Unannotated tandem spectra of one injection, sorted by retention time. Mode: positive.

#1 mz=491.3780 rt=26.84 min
    489.348 | 100
    325.271 | 96
    349.250 | 68
    473.337 | 52
    475.290 | 50
    355.272 | 45
    449.366 | 38
    105.074 | 38
    273.170 | 38
    93.064 | 37
    457.307 | 36
    349.143 | 34
    477.291 | 34
    291.224 | 31
    292.233 | 31
    117.083 | 31
    367.281 | 30
    439.323 | 29
    359.248 | 29
    326.286 | 28
    281.180 | 26
    310.210 | 26
    350.265 | 25
    455.331 | 24
    261.100 | 24
    380.306 | 24
    299.316 | 24
    327.257 | 23

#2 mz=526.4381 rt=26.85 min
    327.209 | 100
    509.407 | 80
    524.274 | 50
    510.416 | 30
    511.426 | 19
    524.540 | 19
    321.246 | 16
    391.341 | 16
    523.479 | 15
    465.369 | 14
    523.248 | 12
    326.238 | 11
    394.170 | 11
    315.286 | 11
    291.241 | 11
    523.380 | 11
    265.217 | 10
    281.136 | 10
    485.384 | 10
    309.167 | 10
    450.254 | 10
    357.271 | 10
    435.319 | 10
    343.282 | 9
    493.296 | 9
    373.215 | 9
    475.311 | 9
    117.098 | 9

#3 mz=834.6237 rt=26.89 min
    834.635 | 100
    818.601 | 33
    423.317 | 22
    817.559 | 15
    343.130 | 12
    819.580 | 12
    425.337 | 11
    445.269 | 10
    315.286 | 10
    397.263 | 9
    539.305 | 9
    313.225 | 9
    467.254 | 9
    295.234 | 8
    377.270 | 8
    482.699 | 8
    269.240 | 8
    564.516 | 8
    443.277 | 8
    437.289 | 8
    723.473 | 8
    89.058 | 8
    319.243 | 8
    362.210 | 8
    577.550 | 8
    363.358 | 7
    376.237 | 7
    534.023 | 7

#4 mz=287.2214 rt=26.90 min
    269.248 | 100
    121.102 | 76
    270.192 | 44
    105.078 | 34
    115.054 | 33
    120.087 | 32
    63.090 | 27
    98.055 | 26
    171.082 | 26
    130.070 | 25
    139.154 | 25
    285.352 | 25
    91.047 | 21
    111.050 | 18
    269.099 | 16
    97.028 | 14
    273.071 | 14
    221.026 | 9

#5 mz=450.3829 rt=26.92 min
    448.363 | 100
    145.126 | 95
    105.067 | 53
    433.370 | 47
    271.201 | 41
    327.202 | 41
    283.172 | 40
    273.090 | 40
    414.321 | 37
    339.276 | 36
    353.209 | 35
    268.198 | 34
    407.313 | 33
    391.363 | 31
    432.330 | 31
    307.108 | 30
    413.279 | 30
    417.369 | 28
    325.263 | 25
    277.245 | 25
    285.229 | 25
    118.066 | 24
    146.139 | 22
    305.116 | 22
    281.171 | 22
    316.129 | 22
    270.173 | 22
    317.125 | 22

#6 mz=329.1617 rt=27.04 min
    327.233 | 100
    111.013 | 69
    129.044 | 52
    268.194 | 52
    315.169 | 48
    313.250 | 43
    123.088 | 32
    309.217 | 28
    105.081 | 27
    159.048 | 26
    273.123 | 25
    309.121 | 23
    277.264 | 22
    327.373 | 20
    110.052 | 20
    311.193 | 18
    255.192 | 17
    283.212 | 16
    109.091 | 15
    295.235 | 15
    294.232 | 13
    315.885 | 11
    301.179 | 10
    108.973 | 10
    112.994 | 9
    114.955 | 8
    295.695 | 6

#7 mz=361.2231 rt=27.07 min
    359.221 | 100
    314.233 | 94
    124.081 | 76
    107.083 | 75
    308.294 | 75
    109.098 | 74
    341.259 | 74
    105.050 | 72
    289.188 | 65
    98.061 | 63
    103.049 | 63
    318.191 | 63
    104.050 | 57
    254.179 | 57
    331.088 | 56
    342.205 | 54
    145.112 | 53
    281.221 | 53
    303.147 | 51
    116.054 | 50
    346.066 | 50
    359.377 | 49
    275.109 | 47
    345.232 | 47
    327.301 | 44
    347.149 | 44
    125.123 | 43
    282.137 | 43

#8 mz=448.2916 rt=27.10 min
    446.296 | 100
    431.272 | 65
    283.152 | 43
    325.188 | 42
    119.083 | 37
    414.303 | 35
    105.074 | 32
    95.086 | 31
    305.108 | 31
    107.085 | 29
    291.225 | 27
    415.337 | 25
    281.164 | 22
    410.302 | 22
    293.291 | 18
    405.333 | 18
    110.065 | 17
    279.242 | 16
    333.028 | 16
    135.090 | 15
    284.309 | 15
    109.113 | 15
    129.022 | 15
    317.178 | 15
    401.423 | 15
    351.268 | 15
    296.151 | 14
    299.256 | 14

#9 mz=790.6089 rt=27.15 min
    603.540 | 100
    604.549 | 28
    773.578 | 24
    774.572 | 14
    425.212 | 11
    551.504 | 8
    775.580 | 8
    339.288 | 7
    423.317 | 7
    605.557 | 7
    389.291 | 6
    390.296 | 6
    353.209 | 6
    592.371 | 5
    340.284 | 5
    315.314 | 4
    421.317 | 4
    477.270 | 4
    503.296 | 4
    463.242 | 4
    554.440 | 4
    335.276 | 4
    355.245 | 4
    291.217 | 3
    437.255 | 3
    401.146 | 3
    118.062 | 3
    127.120 | 3

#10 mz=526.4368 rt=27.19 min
    327.202 | 100
    509.403 | 59
    524.322 | 26
    510.418 | 18
    524.496 | 14
    328.207 | 12
    283.179 | 11
    315.286 | 9
    523.384 | 9
    511.407 | 8
    133.102 | 7
    271.145 | 7
    309.210 | 7
    301.134 | 7
    306.256 | 7
    109.109 | 6
    321.271 | 6
    389.175 | 6
    431.349 | 6
    111.114 | 6
    407.339 | 6
    465.389 | 6
    466.398 | 6
    467.332 | 6
    330.205 | 5
    480.435 | 5
    493.395 | 5
    128.112 | 5

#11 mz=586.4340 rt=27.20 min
    411.367 | 100
    301.140 | 76
    527.456 | 63
    329.247 | 60
    583.475 | 50
    325.213 | 50
    551.506 | 48
    526.435 | 46
    117.086 | 43
    412.389 | 41
    299.250 | 40
    552.495 | 33
    395.298 | 33
    309.205 | 32
    414.390 | 31
    584.329 | 31
    535.433 | 29
    389.212 | 29
    349.267 | 29
    431.263 | 29
    384.319 | 28
    584.463 | 28
    327.296 | 27
    535.352 | 25
    466.355 | 24
    537.313 | 24
    385.313 | 24
    394.324 | 23

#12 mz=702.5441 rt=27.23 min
    702.542 | 100
    685.515 | 37
    686.520 | 16
    503.320 | 9
    315.284 | 7
    700.481 | 7
    425.221 | 6
    687.527 | 6
    415.252 | 5
    504.306 | 4
    309.191 | 4
    353.211 | 4
    563.525 | 3
    320.290 | 2
    441.281 | 2
    685.888 | 2
    120.970 | 2
    465.365 | 2
    565.398 | 2
    564.497 | 2
    292.225 | 2
    316.305 | 2
    573.385 | 2
    638.449 | 2
    293.185 | 1
    623.431 | 1
    310.199 | 1
    363.284 | 1

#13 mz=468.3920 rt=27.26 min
    451.367 | 100
    283.175 | 62
    452.370 | 30
    301.269 | 13
    407.345 | 11
    133.087 | 10
    363.305 | 6
    453.367 | 6
    466.419 | 6
    284.182 | 4
    89.053 | 4
    408.322 | 4
    111.115 | 3
    319.301 | 2

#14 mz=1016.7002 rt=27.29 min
    886.588 | 100
    885.600 | 84
    887.629 | 21
    633.402 | 17
    867.617 | 13
    269.206 | 12
    575.318 | 11
    869.618 | 11
    537.428 | 10
    494.964 | 10
    634.359 | 10
    561.349 | 9
    372.123 | 9
    385.294 | 9
    615.398 | 9
    583.474 | 9
    616.448 | 9
    580.373 | 9
    371.300 | 8
    195.935 | 8
    513.299 | 8
    315.232 | 8
    273.232 | 8
    886.841 | 8
    868.588 | 8
    331.242 | 7
    883.607 | 7
    868.767 | 7

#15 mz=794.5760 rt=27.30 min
    291.230 | 100
    605.536 | 95
    425.207 | 71
    606.562 | 65
    701.491 | 65
    777.562 | 62
    423.313 | 46
    608.617 | 45
    298.183 | 37
    393.289 | 37
    263.193 | 36
    299.208 | 34
    778.565 | 33
    391.226 | 32
    607.590 | 32
    287.238 | 31
    439.295 | 31
    373.136 | 30
    401.424 | 30
    295.178 | 29
    309.233 | 29
    551.322 | 29
    637.333 | 28
    604.552 | 27
    702.536 | 27
    587.368 | 27
    652.266 | 27
    759.494 | 27

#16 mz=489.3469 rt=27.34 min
    489.343 | 100
    430.311 | 56
    487.378 | 30
    431.319 | 23
    269.162 | 10
    283.186 | 9
    444.340 | 8
    349.238 | 6
    447.349 | 6
    455.323 | 5
    471.321 | 5
    95.080 | 5
    120.083 | 5
    429.269 | 5
    369.338 | 5
    267.162 | 5
    357.261 | 4
    433.321 | 4
    287.168 | 4
    309.207 | 4
    204.116 | 4
    487.548 | 4
    351.308 | 4
    105.068 | 4
    363.224 | 4
    451.218 | 4
    472.338 | 4
    368.276 | 3

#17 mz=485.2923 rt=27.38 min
    133.102 | 100
    105.071 | 95
    91.053 | 82
    466.449 | 53
    111.079 | 47
    425.302 | 42
    283.177 | 38
    104.061 | 37
    467.496 | 28
    483.294 | 25
    482.540 | 22
    468.430 | 20
    448.380 | 20
    107.081 | 19
    351.294 | 19
    465.375 | 19
    413.361 | 16
    312.180 | 15
    365.279 | 15
    221.156 | 15
    467.386 | 14
    309.244 | 14
    347.305 | 14
    441.401 | 13
    115.059 | 13
    92.057 | 12
    275.130 | 12
    311.261 | 12

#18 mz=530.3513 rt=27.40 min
    485.291 | 100
    337.202 | 67
    133.103 | 57
    486.298 | 44
    530.357 | 20
    338.213 | 16
    319.192 | 14
    487.311 | 12
    149.095 | 10
    91.052 | 8
    339.209 | 8
    320.209 | 8
    333.167 | 7
    303.196 | 7
    435.343 | 7
    111.070 | 7
    127.076 | 6
    105.067 | 6
    330.267 | 6
    510.428 | 5
    107.084 | 5
    351.184 | 5
    109.096 | 5
    103.071 | 4
    327.205 | 4
    125.098 | 4
    528.452 | 4
    95.083 | 4

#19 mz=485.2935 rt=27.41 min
    91.051 | 100
    105.070 | 79
    133.103 | 39
    466.476 | 38
    104.065 | 36
    283.186 | 26
    465.383 | 23
    467.460 | 17
    466.249 | 15
    320.115 | 15
    111.096 | 14
    482.502 | 13
    103.056 | 12
    299.237 | 11
    106.049 | 11
    437.859 | 11
    120.089 | 10
    439.412 | 10
    441.418 | 10
    483.332 | 10
    415.347 | 10
    113.154 | 10
    341.261 | 10
    259.196 | 9
    349.292 | 9
    115.047 | 9
    451.470 | 9
    280.214 | 9

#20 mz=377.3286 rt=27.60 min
    363.309 | 100
    375.282 | 17
    343.234 | 13
    336.264 | 10
    331.251 | 10
    364.317 | 9
    334.314 | 8
    109.098 | 8
    133.111 | 8
    157.110 | 7
    332.192 | 7
    285.186 | 6
    93.069 | 6
    248.300 | 6
    276.221 | 6
    102.064 | 6
    294.205 | 6
    358.278 | 6
    322.236 | 6
    332.086 | 6
    105.054 | 5
    341.314 | 5
    347.157 | 5
    341.207 | 5
    335.274 | 4
    361.172 | 4
    123.078 | 4
    283.243 | 4

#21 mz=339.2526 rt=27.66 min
    339.256 | 100
    282.216 | 46
    321.281 | 32
    337.240 | 26
    126.950 | 8
    105.074 | 8
    267.211 | 8
    323.149 | 7
    98.066 | 7
    106.074 | 7
    152.106 | 7
    97.016 | 7
    111.076 | 7
    294.308 | 6
    121.019 | 6
    125.101 | 6
    320.355 | 6
    110.126 | 6
    287.165 | 5
    303.328 | 5
    323.271 | 5
    95.076 | 5
    293.186 | 5
    307.279 | 4
    303.216 | 3
    107.114 | 3
    277.150 | 3
    336.679 | 2

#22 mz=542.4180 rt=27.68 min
    525.409 | 100
    353.293 | 95
    540.399 | 79
    349.263 | 71
    539.601 | 70
    509.379 | 66
    335.271 | 64
    523.397 | 64
    526.402 | 62
    299.264 | 60
    465.333 | 55
    95.079 | 53
    273.147 | 53
    371.297 | 52
    398.330 | 52
    397.338 | 46
    295.225 | 41
    540.596 | 40
    291.189 | 38
    499.377 | 37
    539.375 | 36
    511.411 | 35
    119.084 | 34
    447.366 | 34
    479.296 | 33
    327.201 | 32
    329.190 | 32
    409.337 | 31

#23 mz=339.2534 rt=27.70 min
    339.250 | 100
    282.218 | 19
    321.279 | 9
    323.347 | 6
    121.065 | 5
    309.187 | 5
    305.246 | 5
    280.194 | 4
    337.130 | 4
    271.234 | 4
    263.196 | 4
    337.300 | 4
    183.012 | 4
    122.070 | 3
    258.232 | 3
    307.762 | 3
    322.306 | 3
    303.242 | 3
    299.265 | 3
    320.277 | 3
    293.133 | 3
    110.021 | 3
    118.080 | 3
    295.271 | 3
    301.170 | 3
    145.930 | 3
    285.265 | 3
    265.244 | 2

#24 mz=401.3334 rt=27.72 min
    277.217 | 100
    295.228 | 87
    365.307 | 71
    366.307 | 18
    278.215 | 18
    399.313 | 17
    296.225 | 16
    95.089 | 7
    347.305 | 6
    91.046 | 5
    98.097 | 4
    281.200 | 4
    273.235 | 4
    339.318 | 4
    106.058 | 4
    121.099 | 3
    111.115 | 3
    107.105 | 3
    311.295 | 3
    383.339 | 3
    382.307 | 3
    113.106 | 3
    279.226 | 3
    271.235 | 3
    109.012 | 3
    110.069 | 3
    293.248 | 3
    123.082 | 3

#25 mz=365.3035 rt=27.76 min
    295.235 | 100
    277.225 | 42
    363.283 | 33
    348.285 | 28
    329.271 | 25
    107.085 | 24
    330.154 | 24
    323.208 | 23
    349.264 | 23
    283.263 | 22
    108.084 | 20
    322.225 | 20
    109.121 | 20
    104.047 | 19
    260.197 | 19
    363.196 | 19
    251.099 | 18
    156.993 | 18
    328.274 | 17
    293.238 | 16
    304.177 | 16
    362.159 | 16
    121.096 | 16
    278.259 | 15
    333.162 | 15
    306.321 | 15
    282.043 | 14
    321.232 | 14

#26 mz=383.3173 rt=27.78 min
    277.219 | 100
    295.230 | 87
    349.316 | 46
    366.300 | 43
    365.293 | 39
    296.229 | 34
    109.108 | 34
    381.406 | 30
    367.291 | 29
    366.428 | 28
    259.204 | 27
    273.024 | 27
    107.110 | 26
    278.225 | 26
    363.326 | 23
    331.340 | 21
    321.322 | 20
    324.283 | 20
    292.236 | 18
    291.235 | 16
    117.060 | 16
    157.009 | 16
    364.325 | 16
    333.174 | 15
    91.047 | 15
    119.052 | 15
    329.291 | 15
    346.319 | 15

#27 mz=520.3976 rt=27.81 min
    477.406 | 100
    349.267 | 66
    483.367 | 58
    447.352 | 49
    518.383 | 47
    117.096 | 45
    407.302 | 44
    115.080 | 42
    291.229 | 41
    411.323 | 36
    475.390 | 35
    309.219 | 34
    91.054 | 34
    503.312 | 34
    465.449 | 30
    367.286 | 30
    330.322 | 29
    502.455 | 28
    431.233 | 28
    482.354 | 28
    279.217 | 27
    473.371 | 26
    262.213 | 25
    504.317 | 25
    266.254 | 24
    464.409 | 24
    489.248 | 24
    486.446 | 23

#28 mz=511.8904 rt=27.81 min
    105.070 | 100
    509.415 | 52
    509.555 | 42
    479.369 | 39
    327.208 | 38
    510.348 | 34
    110.069 | 30
    269.256 | 27
    471.367 | 26
    494.399 | 26
    509.263 | 24
    295.251 | 24
    103.051 | 21
    361.278 | 21
    423.352 | 20
    307.263 | 18
    449.379 | 18
    345.258 | 17
    301.158 | 16
    257.082 | 16
    407.358 | 15
    283.187 | 15
    477.359 | 15
    491.325 | 14
    495.376 | 14
    372.262 | 14
    410.288 | 14
    331.935 | 13

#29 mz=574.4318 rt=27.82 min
    413.297 | 100
    574.424 | 92
    423.309 | 73
    557.401 | 69
    414.293 | 47
    291.231 | 43
    439.291 | 37
    335.270 | 36
    399.243 | 32
    315.194 | 31
    571.485 | 29
    403.224 | 28
    292.226 | 25
    572.508 | 24
    529.400 | 24
    285.245 | 23
    356.244 | 22
    481.366 | 21
    359.215 | 21
    107.074 | 20
    355.228 | 20
    417.248 | 19
    345.254 | 19
    554.455 | 19
    337.230 | 18
    405.281 | 18
    539.424 | 18
    558.403 | 18

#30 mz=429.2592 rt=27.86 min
    427.286 | 100
    427.399 | 89
    377.361 | 48
    291.239 | 43
    91.051 | 34
    105.077 | 32
    121.062 | 32
    393.370 | 32
    285.176 | 29
    361.279 | 27
    386.173 | 26
    413.311 | 25
    357.171 | 22
    384.310 | 21
    412.307 | 21
    410.328 | 20
    372.279 | 18
    389.306 | 18
    301.135 | 18
    277.212 | 18
    207.778 | 17
    293.237 | 17
    411.287 | 17
    93.069 | 16
    107.060 | 16
    128.050 | 16
    309.285 | 16
    311.305 | 16

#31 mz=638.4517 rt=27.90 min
    255.231 | 100
    621.432 | 70
    622.435 | 37
    256.236 | 26
    523.468 | 21
    636.436 | 21
    111.046 | 21
    305.159 | 15
    623.450 | 11
    635.473 | 11
    287.149 | 9
    424.303 | 9
    101.067 | 9
    339.209 | 9
    394.297 | 8
    591.978 | 8
    489.407 | 7
    478.360 | 7
    300.292 | 7
    261.150 | 7
    273.137 | 7
    511.353 | 7
    352.220 | 7
    393.345 | 7
    128.085 | 7
    263.124 | 7
    274.178 | 7
    404.246 | 7

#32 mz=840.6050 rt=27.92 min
    414.295 | 100
    805.598 | 50
    804.579 | 48
    423.309 | 44
    415.311 | 43
    443.330 | 33
    806.587 | 28
    339.260 | 26
    356.240 | 24
    373.279 | 24
    441.269 | 24
    297.271 | 24
    332.245 | 24
    823.609 | 23
    595.397 | 23
    278.117 | 20
    678.376 | 20
    617.453 | 20
    437.430 | 20
    599.359 | 20
    322.265 | 19
    375.333 | 19
    107.054 | 19
    425.789 | 19
    494.223 | 19
    300.174 | 18
    340.265 | 18
    369.169 | 18

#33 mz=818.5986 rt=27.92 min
    423.299 | 100
    419.329 | 54
    365.284 | 47
    408.327 | 38
    298.175 | 32
    311.333 | 31
    423.491 | 29
    603.534 | 29
    801.577 | 27
    451.390 | 25
    363.323 | 25
    788.567 | 25
    443.357 | 24
    323.193 | 24
    374.318 | 23
    424.315 | 23
    403.217 | 22
    96.037 | 22
    389.289 | 22
    317.699 | 21
    463.378 | 21
    575.206 | 21
    292.199 | 21
    425.201 | 21
    397.374 | 20
    387.338 | 20
    444.282 | 20
    429.454 | 19

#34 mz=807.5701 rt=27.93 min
    423.312 | 100
    537.483 | 41
    791.586 | 37
    424.316 | 28
    295.694 | 27
    299.169 | 26
    421.336 | 26
    384.291 | 25
    464.216 | 25
    606.399 | 25
    807.572 | 25
    394.192 | 24
    619.519 | 24
    620.691 | 24
    487.352 | 23
    425.201 | 23
    367.260 | 22
    307.160 | 21
    358.195 | 21
    465.360 | 21
    277.136 | 21
    451.466 | 21
    708.130 | 21
    285.187 | 20
    405.186 | 20
    429.256 | 20
    445.295 | 20
    768.530 | 20

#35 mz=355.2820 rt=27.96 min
    355.285 | 100
    296.240 | 93
    297.248 | 23
    321.274 | 17
    282.218 | 12
    336.296 | 5
    293.288 | 5
    156.086 | 4
    353.252 | 3
    327.341 | 3
    283.218 | 3
    322.282 | 3
    298.234 | 3
    99.089 | 3
    312.285 | 3
    295.120 | 3
    339.250 | 3
    303.281 | 3
    337.278 | 2
    123.083 | 2
    335.334 | 2
    113.073 | 2
    117.073 | 2
    314.276 | 2
    97.053 | 2
    109.019 | 2
    147.076 | 2
    113.148 | 2

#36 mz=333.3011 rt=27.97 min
    331.222 | 100
    91.056 | 45
    109.028 | 41
    315.176 | 41
    293.238 | 40
    286.241 | 37
    105.048 | 36
    277.059 | 36
    275.253 | 33
    306.288 | 33
    109.116 | 31
    271.116 | 31
    314.151 | 30
    289.173 | 29
    291.147 | 29
    102.075 | 28
    272.180 | 28
    292.093 | 28
    304.184 | 27
    287.244 | 25
    95.078 | 24
    300.226 | 24
    260.077 | 23
    314.958 | 14
    314.311 | 7

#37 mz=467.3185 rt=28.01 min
    467.319 | 100
    465.403 | 8
    299.255 | 2
    434.379 | 2
    408.310 | 2
    377.310 | 2
    423.345 | 1
    95.077 | 1
    283.181 | 1
    449.317 | 1
    425.369 | 1
    421.390 | 1
    298.180 | 1
    447.362 | 1
    284.172 | 1
    392.317 | 1
    417.323 | 1
    464.375 | 1
    109.095 | 1
    133.089 | 1
    425.269 | 1
    451.347 | 1
    456.426 | 1
    279.184 | 1
    294.131 | 1
    139.087 | 1
    302.295 | 1
    419.477 | 1

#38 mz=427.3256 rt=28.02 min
    425.321 | 100
    425.222 | 75
    365.204 | 22
    368.353 | 22
    366.213 | 20
    410.379 | 16
    105.072 | 14
    285.171 | 14
    411.331 | 14
    273.248 | 12
    91.050 | 12
    409.341 | 12
    375.330 | 11
    424.365 | 10
    268.098 | 9
    95.087 | 9
    327.288 | 9
    275.207 | 9
    415.260 | 8
    271.140 | 7
    280.067 | 7
    383.366 | 7
    103.055 | 7
    269.101 | 7
    311.292 | 7
    306.181 | 7
    149.104 | 6
    258.236 | 6

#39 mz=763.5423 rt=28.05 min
    763.537 | 100
    577.533 | 92
    761.545 | 50
    309.188 | 49
    369.374 | 40
    329.305 | 39
    760.573 | 35
    747.495 | 34
    337.237 | 33
    349.786 | 33
    578.534 | 29
    285.283 | 29
    311.323 | 28
    373.283 | 28
    427.405 | 28
    421.284 | 26
    265.158 | 26
    419.325 | 25
    706.427 | 23
    425.373 | 23
    754.993 | 22
    483.380 | 21
    526.333 | 21
    744.484 | 20
    576.967 | 20
    563.470 | 20
    568.325 | 19
    295.679 | 19

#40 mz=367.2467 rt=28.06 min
    367.245 | 100
    310.251 | 29
    365.217 | 11
    101.055 | 8
    353.313 | 8
    351.319 | 7
    313.179 | 6
    266.069 | 5
    192.100 | 5
    348.195 | 5
    168.105 | 5
    324.337 | 5
    322.287 | 5
    109.115 | 5
    97.100 | 4
    323.306 | 4
    302.286 | 4
    311.278 | 4
    349.305 | 4
    127.058 | 4
    183.135 | 4
    333.278 | 4
    147.070 | 4
    289.125 | 4
    313.086 | 4
    330.289 | 4
    351.427 | 4
    314.171 | 4

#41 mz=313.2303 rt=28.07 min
    313.227 | 100
    254.189 | 56
    255.187 | 47
    311.261 | 44
    132.067 | 33
    156.101 | 31
    295.239 | 31
    111.065 | 31
    296.189 | 31
    269.243 | 24
    311.124 | 23
    283.248 | 23
    110.090 | 22
    284.220 | 22
    294.269 | 22
    95.072 | 21
    272.273 | 20
    276.215 | 19
    293.197 | 18
    183.794 | 15
    124.059 | 15
    67.905 | 12
    308.029 | 9
    254.950 | 8
    95.009 | 7
    282.234 | 4

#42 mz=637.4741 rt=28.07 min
    635.449 | 100
    465.343 | 32
    447.343 | 27
    425.312 | 25
    523.498 | 23
    620.380 | 23
    423.308 | 22
    412.275 | 21
    556.401 | 21
    585.414 | 21
    623.534 | 20
    368.265 | 19
    541.382 | 19
    367.261 | 19
    349.257 | 18
    117.091 | 18
    511.434 | 17
    321.315 | 17
    587.225 | 16
    621.504 | 16
    522.467 | 16
    634.646 | 16
    278.080 | 16
    338.144 | 16
    279.179 | 15
    315.234 | 15
    320.950 | 15
    419.301 | 15

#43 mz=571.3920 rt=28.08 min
    369.293 | 100
    371.229 | 60
    355.214 | 53
    310.253 | 47
    335.261 | 42
    291.234 | 39
    557.404 | 35
    481.357 | 26
    553.427 | 22
    372.234 | 20
    370.293 | 17
    269.168 | 17
    331.264 | 15
    337.201 | 12
    554.454 | 11
    317.255 | 10
    311.265 | 9
    287.234 | 8
    327.203 | 8
    499.373 | 7
    133.090 | 6
    289.238 | 6
    375.283 | 6
    91.051 | 5
    119.084 | 5
    315.180 | 5
    558.422 | 5
    121.067 | 4

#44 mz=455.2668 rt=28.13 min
    313.099 | 100
    453.416 | 88
    393.375 | 36
    453.283 | 34
    419.357 | 34
    313.223 | 32
    314.237 | 27
    411.361 | 23
    403.345 | 23
    314.109 | 18
    440.202 | 18
    111.111 | 18
    270.107 | 17
    420.317 | 16
    283.216 | 15
    439.325 | 15
    436.381 | 15
    452.526 | 15
    301.209 | 14
    413.370 | 14
    422.365 | 13
    413.276 | 13
    341.248 | 13
    404.336 | 13
    123.080 | 12
    327.129 | 12
    105.068 | 12
    423.355 | 12

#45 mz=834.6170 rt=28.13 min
    834.616 | 100
    423.308 | 40
    437.313 | 35
    424.296 | 29
    387.903 | 22
    341.343 | 19
    369.126 | 19
    291.060 | 18
    387.170 | 18
    396.249 | 18
    425.219 | 18
    801.632 | 18
    399.383 | 18
    374.061 | 17
    631.552 | 16
    294.723 | 16
    413.250 | 15
    657.563 | 15
    466.350 | 15
    637.225 | 15
    773.433 | 15
    360.240 | 14
    95.085 | 14
    137.046 | 14
    309.190 | 14
    335.195 | 14
    818.638 | 14
    467.323 | 13

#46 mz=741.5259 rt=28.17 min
    739.551 | 100
    601.533 | 78
    329.295 | 73
    285.279 | 67
    320.291 | 65
    441.266 | 52
    353.212 | 50
    349.786 | 44
    423.289 | 44
    725.538 | 44
    295.701 | 38
    551.502 | 38
    105.066 | 36
    485.309 | 35
    339.726 | 35
    314.733 | 34
    708.472 | 34
    291.228 | 33
    330.311 | 32
    107.087 | 32
    310.227 | 31
    393.237 | 30
    425.229 | 30
    273.697 | 30
    533.313 | 30
    703.417 | 29
    326.205 | 27
    523.425 | 27

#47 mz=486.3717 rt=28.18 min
    299.258 | 100
    315.182 | 62
    469.368 | 57
    305.256 | 43
    311.197 | 39
    291.231 | 34
    109.099 | 33
    133.092 | 32
    335.254 | 32
    441.408 | 30
    439.407 | 27
    441.308 | 26
    486.373 | 26
    284.167 | 23
    306.271 | 23
    440.411 | 20
    467.390 | 20
    484.351 | 20
    484.451 | 20
    470.383 | 19
    291.095 | 19
    483.494 | 17
    316.192 | 17
    446.318 | 17
    95.083 | 17
    98.979 | 16
    319.271 | 16
    267.178 | 15

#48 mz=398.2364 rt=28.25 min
    398.235 | 100
    396.455 | 15
    296.129 | 10
    266.082 | 5
    121.040 | 4
    363.328 | 4
    149.041 | 3
    252.061 | 3
    267.105 | 3
    340.166 | 3
    365.340 | 2
    126.033 | 2
    357.159 | 2
    98.097 | 2
    108.035 | 2
    338.276 | 2
    105.060 | 2
    283.110 | 2
    361.268 | 1
    268.090 | 1
    311.280 | 1
    352.256 | 1
    355.330 | 1
    295.232 | 1
    240.092 | 1
    381.336 | 1
    333.077 | 1
    115.061 | 1

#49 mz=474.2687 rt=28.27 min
    474.269 | 100
    130.066 | 12
    300.259 | 4
    472.386 | 2
    299.258 | 1
    105.066 | 1
    397.188 | 1
    427.407 | 1
    109.091 | 1
    429.380 | 1
    318.128 | 1
    158.066 | 1
    401.339 | 1
    431.355 | 1
    440.289 | 1
    331.185 | 1
    270.223 | 1
    411.340 | 1
    129.062 | 1
    288.996 | 1
    314.002 | 1
    441.327 | 1
    472.006 | 1
    397.311 | 1
    455.336 | 1
    459.329 | 1
    404.706 | 1
    426.387 | 1

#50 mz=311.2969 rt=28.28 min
    109.112 | 100
    111.101 | 61
    309.242 | 59
    277.266 | 56
    270.198 | 53
    309.327 | 51
    153.189 | 46
    278.149 | 44
    149.022 | 43
    181.143 | 43
    110.060 | 41
    129.055 | 40
    275.222 | 39
    118.995 | 30
    277.010 | 26
    114.987 | 13
    273.245 | 10
    216.973 | 7

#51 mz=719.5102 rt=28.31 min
    329.309 | 100
    717.445 | 90
    569.410 | 66
    353.214 | 50
    349.785 | 46
    295.692 | 44
    703.482 | 42
    285.272 | 41
    711.494 | 35
    328.244 | 35
    309.188 | 31
    315.227 | 30
    617.413 | 29
    327.200 | 29
    341.336 | 29
    306.249 | 28
    705.501 | 28
    291.229 | 27
    282.191 | 26
    321.182 | 25
    327.772 | 25
    483.316 | 24
    701.651 | 24
    496.436 | 23
    303.179 | 22
    307.142 | 22
    716.541 | 22
    330.321 | 22

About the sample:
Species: Micromonospora craterilacus
Mass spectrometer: micrOTOF-Q II
Preparation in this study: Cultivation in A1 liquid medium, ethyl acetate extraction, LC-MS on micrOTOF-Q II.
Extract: ethyl acetate
Medium: A1 liquid medium
Material: culture extract
Data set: Dataset Creation from GNPS Molcular Networking - LOTE03
